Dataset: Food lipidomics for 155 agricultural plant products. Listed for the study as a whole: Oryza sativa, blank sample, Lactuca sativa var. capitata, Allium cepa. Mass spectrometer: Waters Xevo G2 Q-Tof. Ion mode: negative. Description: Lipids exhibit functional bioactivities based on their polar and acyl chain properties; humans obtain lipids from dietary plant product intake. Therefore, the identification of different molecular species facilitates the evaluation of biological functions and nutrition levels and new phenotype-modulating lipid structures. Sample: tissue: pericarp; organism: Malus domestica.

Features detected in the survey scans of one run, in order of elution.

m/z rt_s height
588.250 348 1.6e2
299.203 349 3.1e2
957.749 349 2.9e2
814.630 349 1.5e2
147.032 350 4.7e2
195.808 350 4.0e2
134.894 350 3.2e2
136.046 350 2.0e2
481.463 351 3.6e2
691.439 351 1.9e2
123.053 351 1.5e2
830.600 351 1.3e2
106.044 352 2.1e2
107.023 352 1.3e2
137.010 353 1.7e2
812.628 354 3.6e2
669.458 354 3.3e2
858.665 354 2.3e2
710.635 354 1.4e2
107.027 354 1.4e2
182.835 354 1.3e2
197.809 354 5.6e2
142.880 354 2.6e2
144.879 354 1.4e2
299.205 354 4.0e2
199.806 354 3.3e2
159.975 354 2.3e2
221.847 354 1.5e2
322.716 354 3.0e2
887.672 354 2.4e2
764.588 354 2.3e2
754.526 354 2.1e2
134.038 354 1.6e2
144.883 355 3.9e2
121.043 355 1.3e2
195.815 355 3.4e2
670.446 355 1.5e2
531.441 355 1.4e2
1030.765 355 1.1e2
925.695 355 1.8e2
